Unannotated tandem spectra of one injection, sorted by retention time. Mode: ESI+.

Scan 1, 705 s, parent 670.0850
141.0770 | 320
224.1440 | 370
250.9016 | 330
283.2782 | 260
406.2574 | 250
431.0850 | 330
452.1619 | 250
539.3560 | 270
624.3731 | 250
670.0789 | 1000

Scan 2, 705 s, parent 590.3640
133.0879 | 381
189.1535 | 1000
302.1886 | 905
351.2193 | 762
388.1888 | 349
439.3423 | 413
547.4553 | 349
549.3019 | 349
549.4700 | 381
569.8582 | 365

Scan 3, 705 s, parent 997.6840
326.1562 | 264
344.2890 | 264
359.2628 | 306
516.2823 | 1000
777.8759 | 417
792.3771 | 292
872.0845 | 292
873.0873 | 292
938.1951 | 278
981.7538 | 278

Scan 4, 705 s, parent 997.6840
139.0342 | 393
143.1048 | 393
504.1669 | 357
663.4901 | 357
703.5285 | 429
740.4212 | 393
824.4506 | 1000
835.5390 | 447
911.6335 | 411
989.4656 | 518

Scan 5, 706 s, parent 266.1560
98.9838 | 1000
184.1113 | 84
208.1196 | 229
209.1098 | 81
209.1204 | 195
210.1268 | 135
221.1350 | 78
222.1221 | 180
238.1556 | 99
249.1526 | 84

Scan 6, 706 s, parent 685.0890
227.0522 | 600
231.1462 | 543
349.1979 | 686
362.3356 | 600
388.2382 | 628
407.3486 | 771
530.0699 | 1000
541.3372 | 571
668.4105 | 686
677.4560 | 743

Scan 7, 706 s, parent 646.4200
79.0590 | 451
223.1355 | 329
273.1919 | 354
371.3081 | 1000
374.2982 | 329
387.2296 | 390
402.8324 | 390
565.9882 | 329
572.3242 | 439
575.3832 | 829

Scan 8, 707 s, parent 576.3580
101.0631 | 271
246.1502 | 271
251.1564 | 573
295.7732 | 302
378.2386 | 375
380.1209 | 312
392.2644 | 292
423.2877 | 1000
537.3538 | 281
564.0173 | 406

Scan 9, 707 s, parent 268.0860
98.9863 | 1000
107.0874 | 571
165.1679 | 337
193.1033 | 300
210.1220 | 500
225.1484 | 300
227.1675 | 300
240.0843 | 475
252.0835 | 337
259.9190 | 312

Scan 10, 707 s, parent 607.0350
66.9814 | 658
188.0826 | 951
257.0811 | 756
338.2937 | 658
345.2465 | 731
487.3011 | 683
528.3194 | 1000
566.3845 | 658
573.4410 | 731
589.3225 | 780

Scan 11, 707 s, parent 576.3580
58.0393 | 672
419.9377 | 781
431.9186 | 509
445.3138 | 527
449.2548 | 1000
522.6182 | 527
529.3433 | 582
531.0074 | 509
535.9685 | 745
576.3509 | 547

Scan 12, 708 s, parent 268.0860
98.9824 | 168
98.9870 | 331
120.0817 | 163
135.1155 | 163
173.1326 | 348
226.0682 | 215
228.1901 | 363
228.2384 | 741
239.0991 | 185
240.0836 | 1000

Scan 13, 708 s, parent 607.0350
207.1406 | 468
223.8863 | 468
228.0637 | 745
296.8800 | 511
306.1122 | 872
313.2025 | 511
379.1773 | 532
392.9606 | 489
546.4598 | 1000
552.2418 | 596

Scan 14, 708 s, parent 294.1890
70.0668 | 839
95.0904 | 613
105.0718 | 668
123.1218 | 1000
165.0363 | 564
191.0800 | 629
201.0470 | 887
222.1339 | 532
239.1155 | 694
294.1865 | 855

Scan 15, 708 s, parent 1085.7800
320.2333 | 1000
706.9435 | 446
722.9976 | 786
784.9272 | 393
911.9996 | 357
960.5010 | 518
969.9250 | 411
986.6913 | 411
1001.6824 | 393
1005.1677 | 500

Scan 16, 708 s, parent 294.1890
79.0545 | 228
92.0679 | 408
95.0900 | 370
105.0756 | 783
113.0620 | 314
196.1178 | 275
209.1296 | 408
210.1289 | 256
253.1246 | 665
294.1877 | 1000

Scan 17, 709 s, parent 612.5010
283.2709 | 101
299.2636 | 110
370.3096 | 188
523.4671 | 1000
523.4946 | 468
524.4609 | 113
524.4944 | 470
594.5032 | 197
594.5203 | 203
595.3419 | 125

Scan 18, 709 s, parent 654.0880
145.0931 | 457
177.1087 | 557
259.1771 | 600
323.2002 | 586
357.2110 | 486
468.3056 | 428
481.1529 | 1000
493.1908 | 443
594.3044 | 457
650.4011 | 829

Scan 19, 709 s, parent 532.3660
59.0515 | 1000
111.0747 | 800
175.1305 | 446
218.9635 | 385
263.0987 | 416
329.1402 | 446
350.9391 | 400
396.1039 | 385
493.3316 | 385
515.4577 | 477

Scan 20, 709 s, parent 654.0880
89.0594 | 936
115.1107 | 511
174.9034 | 638
233.8120 | 511
271.1690 | 851
280.2275 | 1000
284.2706 | 659
368.8159 | 511
497.1396 | 574
533.3319 | 553

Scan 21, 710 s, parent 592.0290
169.0546 | 611
275.0104 | 555
309.3297 | 555
323.1549 | 555
453.4091 | 916
463.2948 | 611
499.1702 | 722
552.3421 | 667
563.6266 | 1000
573.9670 | 611

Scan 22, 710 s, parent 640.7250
272.9084 | 515
283.2607 | 1000
283.2729 | 532
286.2777 | 618
423.2101 | 429
431.2279 | 498
472.3385 | 550
564.0193 | 601
610.4408 | 429
623.4289 | 446

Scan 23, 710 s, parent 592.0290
163.0770 | 472
183.1157 | 509
283.1045 | 491
315.0959 | 566
334.9779 | 1000
376.2193 | 509
510.0383 | 491
543.2894 | 924
552.3946 | 566
575.3950 | 698

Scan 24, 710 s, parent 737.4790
111.0810 | 60
166.0930 | 101
355.1547 | 135
368.8186 | 51
390.9666 | 60
544.9798 | 53
555.2703 | 57
615.4846 | 84
693.2567 | 74
737.4847 | 1000

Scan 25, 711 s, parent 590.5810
247.2084 | 433
259.1331 | 483
281.3039 | 783
282.2824 | 467
309.3215 | 850
310.3291 | 750
331.2850 | 1000
345.1938 | 500
487.1454 | 550
517.2564 | 983

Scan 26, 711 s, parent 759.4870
172.8527 | 86
408.9566 | 77
410.2380 | 77
473.2754 | 160
564.1577 | 86
584.9070 | 92
711.4534 | 113
713.5089 | 89
759.4780 | 349
759.4982 | 1000

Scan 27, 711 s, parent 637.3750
151.0845 | 740
173.1196 | 560
203.1705 | 580
283.2721 | 580
295.1741 | 600
335.1503 | 759
423.2667 | 880
440.1266 | 680
530.4025 | 580
573.1315 | 1000

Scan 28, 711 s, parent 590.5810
197.1591 | 371
234.0486 | 471
261.2240 | 429
275.0658 | 1000
281.2984 | 371
319.2118 | 586
355.1989 | 657
540.5091 | 386
545.3609 | 586
549.3669 | 429

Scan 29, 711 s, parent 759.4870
184.0736 | 67
383.2031 | 70
405.3088 | 88
484.1839 | 73
618.5626 | 91
713.9753 | 76
727.6169 | 106
736.9774 | 73
743.4755 | 130
759.4905 | 1000

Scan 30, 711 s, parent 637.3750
105.0423 | 365
343.7073 | 295
353.2069 | 233
378.2295 | 218
415.7635 | 233
547.3521 | 218
563.4036 | 334
591.0719 | 264
598.6862 | 233
637.3709 | 1000

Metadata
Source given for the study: cover crops
Preparation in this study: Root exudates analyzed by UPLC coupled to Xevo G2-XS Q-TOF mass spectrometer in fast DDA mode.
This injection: material: root exudate
Dataset: CoverCrop RootExudates LCMS/MS DDA
